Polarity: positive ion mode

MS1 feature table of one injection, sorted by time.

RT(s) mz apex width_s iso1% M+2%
859 634.371 2.5e1 4 - -
859 355.263 2.5e1 3 - -
859 337.259 1.7e1 5 - -
859 480.410 7.1e0 4 - -
860 633.360 5.6e1 5 - -
860 551.385 6.1e0 5 - -
861 573.361 2.0e1 4 - -
861 113.966 1.2e1 7 - -
861 554.507 1.0e1 3 - -
861 700.615 5.1e0 5 - -
861 616.358 3.6e1 5 - -
861 581.351 1.1e1 5 - -
861 608.552 1.0e1 5 - -
862 182.962 2.7e1 6 - -
862 645.555 6.1e0 5 - -
862 100.017 2.1e1 7 - -
862 284.893 1.9e1 2 - -
862 117.961 1.6e1 6 - -
862 291.877 9.1e0 5 - -
862 927.148 8.1e0 12 - -
863 182.967 2.5e1 7 - -
863 141.986 4.6e1 6 - -
864 486.449 6.1e0 5 - -
864 188.972 6.1e0 4 - -
864 442.411 5.1e0 3 - -
865 636.646 6.1e0 3 - -
865 138.983 1.1e1 5 - -
865 160.974 5.1e0 3 - -
866 356.268 8.1e0 4 - -
866 634.571 1.5e1 5 - -
867 100.013 1.6e1 4 - -
867 494.438 1.1e1 6 - -
867 141.982 5.4e1 6 - -
867 408.321 1.1e1 4 - -
867 545.321 9.1e0 4 - -
868 113.971 1.2e1 5 - -
868 674.600 1.0e1 4 - -
868 313.896 8.1e0 7 - -
868 355.263 2.3e1 7 - -
869 492.405 8.2e0 5 - -
870 110.023 1.2e1 7 - -
870 594.548 1.2e1 6 - -
870 149.026 1.2e1 5 - -
870 624.610 7.1e0 3 - -
871 630.531 9.1e0 5 - -
871 593.520 6.1e0 5 - -
871 450.369 6.1e0 6 - -
871 566.530 1.9e1 2 - -
871 656.569 8.1e0 4 - -
871 579.520 6.1e0 4 - -
871 178.986 6.1e0 2 - -
872 558.453 7.1e0 5 - -
872 663.595 6.1e0 4 - -
872 438.382 7.1e0 5 - -
872 619.567 5.1e0 4 - -
873 510.459 1.7e1 2 - -
873 470.457 9.1e0 6 - -
873 137.973 6.7e0 5 - -
873 110.018 1.2e1 4 - -
874 112.522 3.5e1 12 - -
874 115.968 3.2e1 23 - -
874 566.515 2.0e1 2 - -
874 100.016 1.9e1 9 - -
875 186.974 3.8e1 5 - -
875 284.898 2.6e1 5 - -
875 223.981 1.7e1 8 - -
875 562.478 1.2e1 3 - -
875 144.983 1.4e1 6 - -
875 146.980 6.1e0 6 - -
875 114.019 6.1e0 5 - -
876 447.216 5.1e1 5 - -
876 245.873 3.5e1 7 - -
876 634.589 1.8e1 5 - -
876 256.907 1.4e1 4 - -
876 101.511 1.2e1 8 - -
876 687.610 5.1e0 5 - -
877 466.239 2.0e1 5 - -
877 566.505 1.2e1 4 - -
877 610.585 1.2e1 4 - -
877 594.544 1.8e1 4 - -
877 624.594 1.2e1 4 - -
877 534.447 1.1e1 4 - -
878 592.540 1.8e1 5 - -
878 457.281 1.7e1 8 - -
878 138.980 1.6e1 3 - -
878 590.520 1.4e1 6 - -
878 506.229 1.1e1 5 - -
878 480.398 1.9e1 4 - -
878 520.436 1.3e1 6 - -
878 185.988 1.2e1 2 - -
879 648.565 1.1e1 4 - -
879 149.027 9.1e0 7 - -
879 284.903 2.7e1 4 26 -
879 110.023 1.6e1 6 - -
879 618.544 1.5e1 2 - -
879 464.380 8.9e0 5 - -
879 647.584 8.1e0 5 - -
880 563.487 8.1e0 4 - -
880 609.563 7.1e0 3 - -
880 413.254 1.7e1 7 - -
880 632.574 1.6e1 5 - -
880 125.979 1.2e1 4 - -
880 664.597 1.0e1 4 - -
881 186.978 3.8e1 15 - -
881 436.346 1.3e1 6 - -
881 646.583 1.1e1 3 - -
881 637.596 7.1e0 5 - -
882 562.476 2.2e1 5 - -
882 659.246 1.5e1 3 - -
882 638.599 1.4e1 6 - -
882 539.496 8.5e0 3 - -
882 639.038 8.1e0 5 - -
883 602.540 1.2e1 4 - -
883 273.167 1.0e1 7 - -
883 601.359 6.1e0 5 - -
883 311.245 2.9e1 5 - -
883 165.990 1.8e1 5 - -
883 715.147 1.2e1 9 - -
884 595.530 1.5e1 5 - -
884 507.226 1.4e1 4 - -
884 927.155 1.3e1 5 - -
884 674.598 1.1e1 5 - -
884 112.089 8.3e0 4 - -
885 448.220 2.3e1 6 - -
885 538.480 2.1e1 4 - -
885 580.530 2.1e1 5 - -
885 566.534 1.8e1 5 - -
885 241.882 1.7e1 4 - -
885 125.972 9.1e0 4 - -
885 478.408 9.1e0 4 - -
885 501.289 6.3e0 4 - -
885 682.566 6.1e0 3 - -
885 566.522 1.8e1 6 - -
885 524.476 1.7e1 4 - -
885 138.975 1.4e1 6 - -
885 188.978 8.3e0 5 - -
886 102.086 6.1e0 3 - -
886 113.967 1.1e1 6 - -
887 182.961 3.3e1 7 - -
887 270.087 2.6e1 4 - -
887 101.510 1.5e1 8 - -
887 519.422 7.1e0 3 - -
887 112.519 4.0e1 13 - -
887 508.220 9.1e0 5 - -
888 604.531 1.9e1 3 - -
888 158.966 1.1e1 5 - -
888 149.026 1.0e1 3 - -
888 660.576 1.0e1 7 - -
888 526.498 1.7e1 4 - -
888 562.480 1.5e1 4 - -
888 518.439 1.3e1 5 - -
888 577.494 1.3e1 5 - -
889 114.015 1.7e1 5 - -
889 448.222 3.6e1 4 - -
889 646.584 1.7e1 3 - -
889 624.589 1.6e1 3 - -
889 523.467 1.2e1 5 - -
890 508.448 2.3e1 12 - -
890 492.420 1.7e1 7 - -
890 644.551 1.2e1 6 - -
890 470.435 1.0e1 3 - -
890 539.156 4.5e1 6 - -
890 145.955 3.3e1 18 - -
890 100.018 1.8e1 5 - -
891 245.878 3.7e1 3 - -
891 595.559 1.0e1 3 - -
891 538.489 2.4e1 6 - -
891 648.574 2.1e1 10 - -
891 244.878 1.9e1 3 - -
891 602.504 1.8e1 10 - -
891 608.569 1.8e1 4 - -
891 110.020 1.8e1 14 - -
891 480.416 1.7e1 9 - -
891 873.461 1.4e1 4 - -
891 598.581 1.0e1 3 - -
891 579.492 8.7e0 5 - -
892 449.229 1.3e1 3 - -
892 522.471 2.2e1 8 - -
892 496.441 2.1e1 7 - -
892 634.566 1.9e1 3 - -
892 468.417 1.3e1 4 - -
893 284.900 4.5e1 4 - -
893 313.255 4.5e1 4 - -
893 536.480 3.3e1 6 - -
893 311.245 2.8e1 9 - -
893 635.590 1.7e1 4 - -
893 478.389 1.3e1 5 - -
893 540.170 1.0e1 5 - -
893 543.165 1.0e1 5 - -
893 535.484 8.1e0 3 - -
893 182.181 7.1e0 3 - -
893 182.957 3.9e1 11 - -
893 632.559 2.3e1 5 - -
893 149.025 1.0e1 7 - -
894 576.498 2.3e1 9 - -
894 605.521 1.5e1 2 - -
894 467.233 1.2e1 4 - -
894 101.076 3.1e1 14 - -
894 642.425 1.9e1 3 - -
894 558.451 1.1e1 5 - -
